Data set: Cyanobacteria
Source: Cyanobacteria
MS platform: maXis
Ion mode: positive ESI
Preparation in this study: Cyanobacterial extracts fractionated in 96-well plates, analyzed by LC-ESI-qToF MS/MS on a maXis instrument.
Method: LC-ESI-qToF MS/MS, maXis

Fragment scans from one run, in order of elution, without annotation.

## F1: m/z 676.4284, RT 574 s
mass/charge,INTENSITY [%]
642.4240,100
642.9277,93
643.4270,63
643.9305,22
134.0191,13
617.4879,13
531.2377,12
674.4843,12
391.7804,12
592.7721,11
406.9559,11
413.2792,11
654.4156,11
521.4581,10
536.8206,10
643.6134,10
674.5945,10
672.4479,10

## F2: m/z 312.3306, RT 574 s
mass/charge,INTENSITY [%]
310.3121,100
310.1382,69
295.9082,58
251.1163,56
273.1172,55
103.0161,54
293.2838,54
255.2613,52
109.1003,46
200.8628,45
253.1481,45
270.2846,36

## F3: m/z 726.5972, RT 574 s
mass/charge,INTENSITY [%]
726.5870,100
706.5604,81
474.3781,45
707.5588,41
456.3745,36
386.2891,29
724.5652,27
475.3855,27
236.1483,26
202.1410,26
709.5731,24
722.5642,21
723.5700,21
708.5759,20
404.3106,20
637.4608,17
704.5447,17
468.3422,16

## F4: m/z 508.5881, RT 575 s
mass/charge,INTENSITY [%]
256.3041,100
157.1407,82
270.3157,82
254.3210,79
173.0903,77
271.1343,74
284.2995,73
244.1175,69
301.1621,69
423.1727,68
474.8161,68
381.3066,66
205.1898,63
253.2906,63
505.4279,61
385.2885,60
426.4171,60
274.9818,58

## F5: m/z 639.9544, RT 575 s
mass/charge,INTENSITY [%]
639.9517,100
638.2912,42
400.2729,41
358.6786,35
283.2553,33
199.1235,30
315.2726,30
322.3114,29
348.8719,28
632.7029,28
378.2158,27
632.4276,27
474.3589,27
538.2418,27
133.0831,26
308.6855,26
310.7764,26
621.4603,26

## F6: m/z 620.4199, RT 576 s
mass/charge,INTENSITY [%]
618.4272,100
617.9337,89
609.9188,29
133.0876,25
483.7821,24
221.1363,23
232.1344,22
617.4218,22
419.1619,19
618.2418,18
124.0827,18
559.3715,17
609.4180,17
598.6149,16
606.8474,16
545.2543,15
469.8335,15
610.4363,15

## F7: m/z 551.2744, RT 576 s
mass/charge,INTENSITY [%]
492.2524,100
493.2533,44
520.2441,40
519.2382,37
491.2507,31
477.2403,30
463.2137,24
501.2301,21
433.2368,20
472.3733,18
536.2371,17
502.2223,17
129.9723,17
522.2233,16
463.2526,16
478.2279,16
548.8755,16
499.7572,15

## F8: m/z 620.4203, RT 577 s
mass/charge,INTENSITY [%]
620.4117,100
617.9322,6
618.4355,5
617.4307,2
166.0858,2
270.2963,2
618.2342,2
612.2577,1
310.3102,1
385.2068,1
133.0878,1
576.7640,1
580.9373,1
210.1224,1
404.4870,1
336.2614,1
379.3781,1
298.1618,1

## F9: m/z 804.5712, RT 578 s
mass/charge,INTENSITY [%]
804.5637,100
717.4907,98
718.4989,49
745.4911,19
349.1966,17
474.3802,17
461.2543,16
158.9672,15
719.4832,13
750.5925,12
802.5610,11
730.5250,11
475.3891,10
720.4971,9
625.5074,9
445.2470,9
785.5492,8
783.5809,8

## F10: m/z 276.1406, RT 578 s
mass/charge,INTENSITY [%]
251.1190,100
260.1237,41
246.1264,26
230.1123,12
215.0913,12
239.1165,12
252.1228,10
210.1209,8
216.1143,8
237.1191,8
232.1089,8
236.0931,8
195.0957,7
172.1074,5
247.1337,5
190.1098,5
194.0899,5
217.1198,5

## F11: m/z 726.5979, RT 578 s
mass/charge,INTENSITY [%]
706.5620,100
236.1479,51
692.5753,42
637.4694,41
652.5004,39
708.5680,39
474.3839,37
472.3675,36
456.3723,36
696.5483,35
724.5734,33
707.5698,32
458.3805,29
500.3997,29
459.3834,27
144.1017,27
416.2974,26
723.5478,26

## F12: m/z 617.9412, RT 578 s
mass/charge,INTENSITY [%]
617.9405,100
505.2583,39
551.4576,39
254.1531,38
315.0609,38
357.1879,36
158.9672,36
390.2932,34
127.1475,32
466.1403,32
615.2750,32
615.5164,32
105.0704,32
347.1644,32
543.2447,32
421.2389,31
213.1158,30
338.1101,30

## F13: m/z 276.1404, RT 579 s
mass/charge,INTENSITY [%]
251.1180,100
260.1254,20
246.1256,17
236.0984,14
237.1066,13
230.1150,12
239.1172,12
252.1267,11
217.1200,9
222.1010,8
200.0906,7
212.1115,7
209.1112,7
224.1045,7
197.1038,7
214.1001,7
261.1238,6
187.0814,6

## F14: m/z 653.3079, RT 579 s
mass/charge,INTENSITY [%]
566.2866,100
551.2685,61
620.4108,56
507.2675,52
567.2908,46
480.2472,40
650.8941,35
565.2759,33
552.2739,28
621.2416,28
158.9644,24
564.2572,23
479.2439,23
537.2661,22
593.2837,20
433.2409,19
465.2378,19
157.0383,17

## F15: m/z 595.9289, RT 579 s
mass/charge,INTENSITY [%]
587.4062,100
587.9123,76
226.9501,55
593.5586,53
564.5297,48
210.1134,41
520.2859,39
253.2841,37
439.8228,36
462.2764,35
588.4112,35
342.7176,34
536.4468,34
593.4274,34
199.1262,33
290.2729,33
308.2589,33
592.4132,33

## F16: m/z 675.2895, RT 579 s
mass/charge,INTENSITY [%]
588.2623,100
587.2590,85
584.2450,73
565.2842,66
642.4077,64
529.2572,62
600.2225,55
586.2391,50
615.2534,50
642.9301,48
530.2580,48
573.2512,47
673.5629,41
672.7004,39
643.2568,37
501.2352,36
643.9396,35
555.2333,35

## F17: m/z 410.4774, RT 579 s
mass/charge,INTENSITY [%]
371.1508,100
379.0209,84
258.9242,77
371.2045,74
144.1110,73
229.0832,73
227.9580,71
365.1612,71
311.1517,68
401.7734,66
270.3188,61
327.1992,61
163.0145,60
357.7367,60
398.7237,60
241.2187,56
244.9233,56
293.2813,56

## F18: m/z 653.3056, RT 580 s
mass/charge,INTENSITY [%]
653.2966,100
566.2894,50
479.2438,22
561.2521,19
551.2645,18
565.2747,16
593.2832,16
567.2980,14
621.2769,12
562.2486,12
480.2480,11
537.2476,11
568.2887,11
533.2512,10
651.2932,10
508.2784,10
651.4339,10
311.2960,9

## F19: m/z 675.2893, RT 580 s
mass/charge,INTENSITY [%]
587.2608,100
584.2305,59
565.2854,58
642.4202,45
588.4294,40
585.2346,39
566.2849,37
589.2618,35
200.9522,33
512.2425,31
369.1029,30
574.2365,30
589.4822,29
643.4103,28
440.2283,27
671.4423,27
230.1208,26
155.0869,25

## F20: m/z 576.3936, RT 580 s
mass/charge,INTENSITY [%]
573.4503,100
177.1115,50
574.4359,49
573.8528,37
361.0911,35
565.9136,34
566.8932,33
406.0734,30
200.9446,29
574.5210,29
166.0883,27
193.1345,27
358.7503,27
561.3668,27
565.3950,27
175.0938,26
254.1354,26
344.2449,26

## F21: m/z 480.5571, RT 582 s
mass/charge,INTENSITY [%]
480.5502,100
244.7962,6
257.3071,6
149.0650,6
350.3163,6
65.0392,6
270.2115,6
441.3319,6
113.0730,6
356.3162,6
327.2829,5
184.0700,5
254.2739,5
271.3118,5
301.2870,5
346.8904,5
202.1655,5
217.1030,5

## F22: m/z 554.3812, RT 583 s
mass/charge,INTENSITY [%]
551.2646,100
551.3442,87
551.8912,61
144.0728,46
551.6321,46
175.0990,44
411.2750,43
510.9144,42
155.1042,41
321.1798,41
210.1251,40
353.8855,40
221.1324,38
449.3101,38
510.2174,38
499.9532,38
542.2242,38
416.2337,37

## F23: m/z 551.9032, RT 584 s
mass/charge,INTENSITY [%]
543.3848,100
543.8808,49
549.3804,43
133.0879,40
254.1469,34
111.0485,32
142.9407,32
417.2380,27
460.9221,25
544.3774,24
144.0780,23
232.1299,23
417.7427,22
177.1169,21
386.2310,21
279.1227,20
222.1519,19
296.2682,19

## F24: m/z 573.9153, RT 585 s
mass/charge,INTENSITY [%]
571.5079,100
571.4194,63
232.1299,47
415.6783,42
552.8749,41
492.1973,38
553.9657,38
275.2763,37
425.3294,36
536.3236,36
383.1592,36
481.3175,34
565.3890,34
249.1087,33
538.2933,32
565.8792,31
569.8724,31
177.1046,31

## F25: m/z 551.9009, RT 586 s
mass/charge,INTENSITY [%]
551.8942,100
543.3801,57
544.3889,44
210.1227,43
417.7436,42
177.1109,39
220.9444,30
298.1687,30
421.2437,28
241.1360,28
276.1521,27
373.2213,27
166.0886,26
543.8888,26
160.9937,25
481.3660,25
343.3600,24
544.4847,24

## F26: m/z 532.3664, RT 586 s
mass/charge,INTENSITY [%]
532.3595,100
529.8882,12
199.1324,8
406.2466,8
530.5182,8
374.9341,5
430.4508,5
464.7714,5
521.3629,5
288.9598,5
497.3547,5
395.7294,5
394.2353,5
144.0756,4
226.9532,4
314.8495,4
494.1997,4
133.0857,4

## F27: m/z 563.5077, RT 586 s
mass/charge,INTENSITY [%]
563.5024,100
532.3585,20
362.9239,15
226.9558,12
174.1485,11
560.5582,9
561.4027,8
279.9981,8
140.0293,8
111.0360,8
503.3374,8
533.8521,8
336.8676,7
560.8635,7
552.4402,7
242.9193,7
339.2826,7
217.9337,7

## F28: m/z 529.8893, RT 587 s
mass/charge,INTENSITY [%]
521.3642,100
521.8652,96
522.3722,73
395.7349,71
525.2856,71
188.1009,54
527.4097,51
527.8351,48
314.2503,37
459.9435,37
395.2265,35
124.0784,32
356.6650,32
133.0929,32
140.0784,32
342.1948,32
468.8378,31
373.2166,30

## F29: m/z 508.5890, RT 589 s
mass/charge,INTENSITY [%]
487.3724,100
188.1059,98
177.1135,93
291.2156,93
363.7381,92
256.2649,90
243.1476,89
312.3245,89
506.3977,89
276.1636,82
465.3826,82
471.4340,82
418.2610,80
505.3536,80
256.2950,79
155.0995,74
221.1406,74
417.2481,74

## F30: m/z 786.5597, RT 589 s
mass/charge,INTENSITY [%]
184.0731,100
786.5509,48
236.1522,21
701.4877,20
699.4795,19
782.5228,19
784.5798,18
324.1817,16
702.4794,16
699.5456,15
464.3057,14
474.3784,14
659.8058,14
751.5770,14
783.5844,14
653.4315,14
685.5186,13
697.4443,13
